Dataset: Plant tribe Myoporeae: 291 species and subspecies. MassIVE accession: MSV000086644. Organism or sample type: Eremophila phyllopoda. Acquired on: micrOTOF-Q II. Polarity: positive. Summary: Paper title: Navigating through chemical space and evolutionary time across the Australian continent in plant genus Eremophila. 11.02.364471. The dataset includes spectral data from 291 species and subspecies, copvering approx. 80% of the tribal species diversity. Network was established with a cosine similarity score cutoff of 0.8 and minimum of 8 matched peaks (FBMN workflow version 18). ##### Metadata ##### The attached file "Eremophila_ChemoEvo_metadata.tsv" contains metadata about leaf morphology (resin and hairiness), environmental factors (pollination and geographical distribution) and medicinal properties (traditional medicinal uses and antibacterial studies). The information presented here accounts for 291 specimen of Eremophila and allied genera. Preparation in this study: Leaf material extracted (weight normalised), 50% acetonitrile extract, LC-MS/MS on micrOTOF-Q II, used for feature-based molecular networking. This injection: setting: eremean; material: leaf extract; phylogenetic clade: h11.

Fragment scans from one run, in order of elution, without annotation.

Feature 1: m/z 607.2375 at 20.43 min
187.0727; 816,
228.7716; 833,
239.1584; 816,
281.2083; 949,
284.2022; 849,
548.2622; 999

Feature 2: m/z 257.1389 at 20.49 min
79.0623; 62,
81.0690; 207,
121.0677; 54,
121.1064; 60,
147.0789; 162,
155.0957; 61,
159.0804; 245,
160.0889; 53,
161.0995; 152,
167.0957; 53,
171.0804; 999,
172.0833; 184,
173.0948; 132,
174.0997; 53,
179.0834; 102,
183.0779; 91,
185.0935; 232,
186.1030; 86,
187.1077; 69,
195.0788; 251,
197.0908; 127,
197.1303; 69,
198.0995; 118,
199.1014; 59,
199.1432; 76,
210.0988; 122,
211.1021; 60,
211.1446; 79,
211.2086; 65,
212.1230; 93,
213.1453; 61,
224.1107; 81,
227.1451; 95,
228.1444; 62,
239.1407; 120,
241.1508; 57

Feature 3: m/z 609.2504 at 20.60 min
157.0827; 205,
591.2684; 999,
592.2615; 460,
607.2717; 263

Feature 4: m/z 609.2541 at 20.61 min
239.1299; 264,
242.1900; 215,
299.2320; 219,
329.1745; 227,
532.2352; 202,
560.2242; 231,
591.2570; 999,
592.2534; 437,
607.2312; 215

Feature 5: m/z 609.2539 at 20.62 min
227.1390; 167,
281.2003; 148,
299.1947; 170,
511.3930; 151,
528.7050; 133,
531.2493; 305,
533.2703; 135,
549.2433; 135,
559.2272; 191,
591.2638; 999,
592.2592; 580

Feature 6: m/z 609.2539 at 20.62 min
528.7947; 106,
531.2398; 171,
559.2175; 179,
591.2646; 999,
592.2631; 277,
592.3681; 169,
593.2748; 112,
607.3458; 102

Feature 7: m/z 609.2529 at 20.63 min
407.2070; 74,
531.2301; 63,
532.2460; 67,
549.2735; 103,
550.2516; 79,
559.2323; 111,
577.2567; 54,
591.2659; 999,
592.2591; 274,
592.4808; 73,
593.2531; 111

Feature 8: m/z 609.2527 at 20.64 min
257.1553; 51,
531.2380; 125,
532.2548; 63,
550.2643; 71,
551.2690; 52,
559.2318; 130,
577.2352; 58,
591.2614; 999,
591.4058; 77,
592.2534; 477,
593.2507; 105

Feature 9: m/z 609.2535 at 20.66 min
515.2703; 48,
531.2261; 92,
531.2662; 119,
532.2380; 67,
549.2273; 44,
559.2400; 92,
577.2531; 53,
591.2581; 999,
592.2607; 534,
593.2682; 70

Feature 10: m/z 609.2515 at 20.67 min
531.2332; 103,
550.2571; 64,
559.2378; 108,
560.2252; 62,
577.2342; 65,
591.2634; 999,
592.2612; 433,
593.2693; 59

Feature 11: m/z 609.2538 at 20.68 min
531.2446; 154,
559.2325; 123,
559.2999; 66,
577.2448; 48,
591.2579; 999,
591.4365; 75,
592.2537; 365,
593.2669; 94

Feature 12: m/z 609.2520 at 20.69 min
531.2329; 141,
532.2436; 63,
550.2498; 46,
559.2361; 84,
560.2331; 48,
591.2602; 999,
592.2611; 378,
593.2654; 48

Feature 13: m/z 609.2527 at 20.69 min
227.1427; 53,
257.1485; 76,
531.2433; 190,
550.2582; 73,
559.2441; 65,
560.2394; 61,
591.2585; 999,
592.2678; 394,
593.2549; 82

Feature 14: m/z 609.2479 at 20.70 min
257.1565; 66,
493.2810; 40,
531.2377; 140,
532.2386; 54,
550.3193; 49,
559.2333; 117,
560.2502; 58,
577.2350; 66,
578.2152; 46,
591.2578; 999,
592.2627; 405,
593.2733; 85

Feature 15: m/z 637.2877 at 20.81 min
161.0964; 83,
175.1150; 95,
283.2419; 94,
285.1859; 116,
301.2201; 126,
319.2244; 119,
376.2927; 104,
525.1829; 99,
581.2386; 999,
582.2503; 374,
583.2692; 83

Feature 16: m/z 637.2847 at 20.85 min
127.1320; 127,
204.1121; 82,
283.1933; 134,
315.1905; 102,
525.1764; 90,
581.2434; 999,
581.3737; 231,
582.2562; 316

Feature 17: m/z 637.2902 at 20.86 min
98.9847; 101,
124.1295; 77,
257.2872; 87,
393.0721; 119,
525.1838; 193,
581.2402; 999,
581.4445; 77,
582.2491; 196,
583.2576; 70,
586.4965; 75

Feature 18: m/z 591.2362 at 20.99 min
123.1253; 445,
159.0778; 500,
199.1485; 472,
241.1590; 999,
257.1619; 445,
282.2074; 472,
285.1859; 463,
299.2085; 799

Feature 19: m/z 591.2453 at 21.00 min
161.0926; 222,
175.1171; 201,
241.1585; 999,
242.1634; 333,
257.1516; 247

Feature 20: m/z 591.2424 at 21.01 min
159.0797; 425,
241.1554; 999,
242.1715; 383,
257.1546; 452,
259.1713; 308,
259.2319; 297,
259.9911; 271,
276.2115; 409

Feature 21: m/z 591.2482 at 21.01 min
152.1205; 224,
217.1912; 224,
239.1371; 373,
241.1607; 999,
242.1594; 209,
243.1719; 224,
259.1624; 406,
275.2085; 265,
301.2066; 186,
389.8839; 231

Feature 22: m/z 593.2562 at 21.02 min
161.1023; 153,
241.1584; 480,
242.1591; 290,
257.1469; 124,
259.1690; 485,
299.2062; 207,
577.2104; 129,
591.2584; 999

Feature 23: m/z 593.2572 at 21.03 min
241.1534; 718,
241.2344; 179,
243.1652; 179,
257.1534; 250,
259.1794; 577,
275.1636; 208,
301.2261; 218,
524.2195; 197,
533.2991; 183,
591.2610; 999

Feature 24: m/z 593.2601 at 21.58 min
117.0674; 257,
137.0783; 186,
159.0779; 206,
161.0976; 274,
227.1432; 383,
229.1488; 484,
239.1492; 254,
257.1503; 999,
258.1525; 366,
285.2133; 210,
288.2292; 166,
533.2526; 609,
534.2615; 230

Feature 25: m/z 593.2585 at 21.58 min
161.0981; 196,
227.1391; 189,
229.1555; 412,
239.1476; 395,
241.1653; 220,
257.1563; 999,
258.1624; 217,
259.2080; 185,
283.2308; 182,
533.2522; 779,
533.3669; 189,
534.2454; 220,
534.2922; 206

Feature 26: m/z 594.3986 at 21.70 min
81.0678; 57,
85.0665; 71,
113.1356; 64,
147.0780; 77,
159.0780; 76,
161.0977; 115,
171.1071; 54,
211.1024; 55,
227.1419; 306,
229.1577; 182,
230.1673; 55,
239.1428; 192,
240.1423; 106,
241.1612; 183,
257.1519; 999,
258.1552; 189,
259.1624; 104,
275.1750; 93,
303.2338; 75,
511.7171; 53,
533.2587; 568,
533.4337; 57,
534.2662; 342,
565.2775; 80,
565.3108; 99,
577.3328; 53,
592.1095; 63,
592.6505; 57

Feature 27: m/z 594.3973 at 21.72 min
85.0702; 60,
147.0795; 142,
161.0886; 53,
173.1118; 52,
227.1431; 337,
228.1595; 92,
229.1571; 172,
239.1416; 445,
239.2048; 59,
240.1314; 61,
241.1621; 145,
242.1638; 94,
257.1558; 999,
257.2238; 99,
258.1624; 240,
259.1695; 67,
281.2196; 51,
285.2129; 64,
292.2167; 76,
301.2129; 81,
521.1343; 48,
533.2549; 539,
534.2679; 141,
592.2715; 72,
592.5236; 61

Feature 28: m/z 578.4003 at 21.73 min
85.0657; 61,
161.0963; 112,
185.0921; 60,
189.1256; 56,
199.1272; 59,
241.1579; 999,
241.2295; 152,
242.1606; 155,
257.2120; 70,
259.1729; 382,
260.1879; 65,
267.2086; 99,
276.1974; 54,
281.2264; 56,
282.2056; 68,
496.8442; 73

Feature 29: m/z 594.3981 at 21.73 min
85.0650; 64,
147.0798; 75,
161.0957; 56,
176.0891; 64,
200.1015; 72,
227.1402; 431,
228.1421; 60,
229.1520; 206,
230.1584; 65,
239.1411; 468,
240.1511; 56,
241.1602; 84,
242.1895; 63,
257.1529; 999,
258.1542; 206,
258.1999; 101,
259.1667; 87,
260.1679; 59,
275.1613; 66,
299.2130; 74,
313.2990; 62,
523.7361; 59,
533.2518; 369,
533.3250; 126,
534.2449; 106

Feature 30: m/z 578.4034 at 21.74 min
147.0824; 56,
161.0944; 72,
173.0956; 86,
175.1057; 58,
185.0921; 67,
238.8927; 58,
241.1567; 999,
242.1559; 147,
242.2266; 71,
259.1659; 407,
260.1909; 100,
267.2332; 55,
267.2694; 56,
281.1949; 77,
282.1989; 55,
285.2149; 159,
531.2769; 77

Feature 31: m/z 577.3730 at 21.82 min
47.0290; 46,
93.0885; 57,
109.1020; 106,
123.1150; 57,
159.0811; 58,
161.0901; 47,
171.0724; 57,
173.0922; 48,
177.0568; 58,
185.0940; 56,
225.1255; 47,
227.1395; 93,
241.1580; 309,
243.1395; 49,
255.1656; 50,
259.1674; 59,
259.2174; 52,
281.1860; 999,
282.1908; 220,
283.2005; 120,
299.2373; 52,
301.2070; 77,
427.1898; 71

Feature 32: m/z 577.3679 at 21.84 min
109.0968; 54,
121.0983; 41,
123.1177; 54,
159.0769; 104,
161.0904; 58,
163.1126; 51,
173.0955; 47,
185.0911; 99,
210.0952; 38,
213.1722; 37,
226.1286; 43,
228.1337; 37,
229.1607; 49,
241.1534; 153,
242.1618; 49,
243.1828; 40,
254.2700; 35,
255.2055; 35,
259.1679; 81,
281.1863; 999,
282.1916; 184,
283.2000; 143,
284.2526; 36,
299.2000; 70,
301.2086; 42,
542.3734; 35

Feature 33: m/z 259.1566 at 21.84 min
77.0582; 58,
81.0670; 111,
85.0640; 83,
95.0939; 58,
121.0662; 92,
133.1034; 54,
142.0786; 67,
145.0696; 82,
146.0735; 55,
147.0755; 54,
159.0805; 365,
161.0958; 509,
170.0855; 60,
171.0812; 235,
172.0857; 100,
173.0937; 290,
185.0949; 999,
186.1001; 219,
198.1010; 62,
199.1093; 172,
211.1069; 83,
212.1204; 145,
213.1220; 136,
226.1260; 94,
227.1691; 79,
241.1555; 194,
242.1571; 84

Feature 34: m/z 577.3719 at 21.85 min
109.1027; 36,
121.0676; 26,
121.0998; 32,
147.0773; 45,
159.0866; 44,
161.0952; 129,
171.0770; 41,
172.0784; 53,
173.0924; 63,
185.0919; 39,
197.0926; 32,
199.1111; 27,
211.1060; 26,
225.1248; 62,
227.1427; 34,
239.1535; 37,
240.1350; 34,
241.1536; 88,
244.2898; 26,
259.1677; 25,
260.1732; 31,
281.1889; 999,
282.1948; 228,
283.2051; 121,
283.2621; 31,
284.2107; 44,
285.2112; 27,
298.2072; 25,
299.1985; 46,
301.2067; 42,
313.3335; 27,
478.2649; 25,
541.3769; 27,
542.3684; 31

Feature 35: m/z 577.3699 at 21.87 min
105.0708; 33,
109.1000; 33,
123.1158; 40,
147.0770; 39,
159.0810; 68,
161.0912; 66,
173.0930; 58,
187.1071; 25,
189.0719; 21,
199.1094; 28,
213.1270; 24,
227.1522; 23,
229.1539; 33,
230.1661; 22,
241.1615; 167,
243.1331; 21,
259.1583; 72,
261.1683; 30,
281.1900; 999,
282.1962; 191,
283.2026; 70,
296.1958; 23,
299.2025; 48,
300.1883; 32,
302.2117; 23,
430.3855; 22

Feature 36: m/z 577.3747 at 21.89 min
109.0972; 31,
123.1194; 56,
147.0789; 29,
159.0801; 50,
161.0909; 38,
171.0760; 29,
175.1144; 44,
185.0949; 35,
212.1212; 27,
213.1188; 25,
229.1641; 28,
239.1459; 31,
241.1581; 109,
243.1632; 40,
259.1748; 30,
261.1695; 31,
281.1888; 999,
282.1933; 180,
283.2074; 86,
299.2003; 72,
299.2454; 38,
301.2145; 75,
435.3408; 26,
541.4077; 25

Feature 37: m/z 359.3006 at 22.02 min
57.0660; 70,
67.0538; 245,
69.0683; 236,
71.0846; 999,
72.0910; 81,
79.0588; 55,
81.0695; 322,
82.0718; 60,
83.0850; 176,
85.1002; 706,
86.1009; 96,
95.0847; 809,
96.0912; 90,
97.1031; 220,
99.1154; 185,
109.1046; 322,
110.1124; 79,
111.1166; 135,
113.1307; 128,
123.1151; 289,
127.1607; 62,
137.1320; 86,
140.1645; 62,
199.2231; 53,
267.2712; 205,
268.2685; 73,
285.2747; 87,
303.3056; 56,
341.3087; 107,
342.3104; 65

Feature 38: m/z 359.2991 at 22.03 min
57.0705; 72,
67.0540; 174,
69.0725; 232,
70.0855; 63,
71.0845; 999,
72.0876; 72,
75.0430; 89,
81.0703; 460,
83.0841; 410,
84.0847; 66,
85.1015; 817,
89.0746; 65,
95.0850; 834,
96.0878; 150,
97.1015; 437,
99.1154; 160,
103.0770; 85,
109.0999; 478,
110.1038; 91,
111.1186; 194,
113.1314; 72,
123.1148; 298,
124.1196; 62,
127.1470; 74,
137.1317; 56,
149.1241; 54,
249.2516; 121,
267.2677; 353,
268.2734; 70,
285.2672; 97,
286.2852; 84,
303.3109; 60,
341.3074; 176,
341.3983; 63,
342.3266; 92,
343.3218; 54

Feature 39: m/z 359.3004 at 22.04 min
57.0726; 50,
67.0531; 104,
69.0702; 161,
71.0848; 999,
72.0887; 61,
75.0419; 66,
81.0693; 298,
83.0859; 232,
84.0874; 94,
85.1002; 819,
86.1044; 66,
95.0858; 715,
96.0869; 85,
97.0687; 40,
97.1018; 413,
98.0596; 37,
99.1150; 95,
109.1018; 393,
110.1041; 67,
111.1153; 96,
113.1314; 73,
123.1188; 156,
125.0929; 41,
127.1444; 38,
137.1319; 101,
151.1457; 71,
153.1583; 39,
193.1947; 63,
249.2530; 75,
249.2942; 41,
267.2683; 210,
268.2788; 66,
285.2881; 45,
303.2900; 57,
341.3040; 162,
342.3242; 51

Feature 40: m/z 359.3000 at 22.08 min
67.0531; 264,
69.0715; 175,
71.0851; 865,
72.0886; 46,
75.0417; 66,
79.0521; 49,
81.0698; 567,
83.0855; 271,
85.1005; 959,
86.1061; 40,
95.0857; 999,
96.0871; 86,
97.1001; 243,
98.1056; 43,
99.1162; 224,
109.1002; 473,
110.0994; 57,
111.1165; 170,
112.1283; 68,
113.1290; 63,
121.1031; 44,
123.1177; 145,
124.1269; 58,
125.1311; 44,
127.1495; 55,
137.1310; 87,
141.1579; 81,
151.1483; 63,
179.1808; 44,
267.2603; 155,
268.2656; 173,
285.2819; 116,
286.2601; 44,
341.3044; 153,
342.3127; 112,
343.3076; 55
